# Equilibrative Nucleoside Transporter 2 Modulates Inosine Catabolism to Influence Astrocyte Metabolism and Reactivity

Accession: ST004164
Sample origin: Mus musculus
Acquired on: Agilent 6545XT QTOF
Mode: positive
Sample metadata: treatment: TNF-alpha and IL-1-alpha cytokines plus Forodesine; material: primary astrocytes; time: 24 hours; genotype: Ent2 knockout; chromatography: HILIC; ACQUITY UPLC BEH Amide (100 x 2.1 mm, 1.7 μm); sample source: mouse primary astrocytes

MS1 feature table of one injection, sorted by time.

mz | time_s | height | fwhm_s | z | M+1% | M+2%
784.976 | 232 | 1.2e3 | 3 | - | - | -
1104.999 | 232 | 1.1e3 | 3 | - | - | -
948.981 | 232 | 9.6e2 | 3 | - | - | -
866.978 | 232 | 9.0e2 | 3 | - | - | -
1030.981 | 232 | 4.1e2 | 3 | - | - | -
1112.986 | 232 | 3.5e2 | 3 | - | - | -
620.970 | 233 | 1.3e3 | 2 | - | - | -
964.954 | 233 | 1.2e3 | 2 | - | - | -
882.952 | 233 | 1.2e3 | 2 | - | - | -
890.938 | 233 | 1.1e3 | 2 | - | - | -
636.944 | 233 | 1.5e3 | 3 | - | - | -
644.931 | 233 | 1.4e3 | 3 | - | - | -
734.920 | 233 | 1.4e3 | 2 | - | - | -
808.935 | 233 | 1.2e3 | 3 | - | - | -
816.924 | 233 | 1.0e3 | 2 | - | - | -
824.911 | 233 | 1.0e3 | 2 | - | - | -
898.926 | 233 | 8.3e2 | 2 | - | - | -
832.897 | 233 | 7.4e2 | 2 | - | - | -
906.913 | 233 | 7.1e2 | 2 | - | - | -
374.962 | 233 | 6.0e2 | 2 | - | - | -
996.903 | 233 | 5.8e2 | 2 | - | - | -
204.967 | 233 | 5.6e2 | 3 | - | - | -
548.954 | 233 | 5.5e2 | 3 | - | - | -
488.912 | 234 | 1.3e3 | 3 | - | - | -
220.941 | 234 | 9.9e2 | 4 | - | - | -
750.894 | 234 | 9.6e2 | 2 | - | - | -
660.904 | 234 | 9.4e2 | 3 | - | - | -
742.907 | 234 | 8.6e2 | 2 | - | - | -
676.878 | 234 | 8.0e2 | 3 | - | - | -
390.936 | 234 | 7.3e2 | 3 | - | - | -
758.881 | 234 | 6.7e2 | 3 | - | - | -
774.855 | 234 | 5.5e2 | 3 | - | - | -
848.870 | 234 | 5.4e2 | 2 | - | - | -
922.886 | 234 | 5.2e2 | 2 | - | - | -
840.884 | 234 | 5.0e2 | 2 | - | - | -
242.961 | 234 | 4.3e2 | 2 | - | - | -
310.932 | 234 | 4.0e2 | 2 | - | - | -
332.894 | 234 | 1.1e3 | 4 | - | - | -
578.901 | 234 | 1.0e3 | 3 | - | - | -
398.922 | 234 | 1.0e3 | 3 | - | - | -
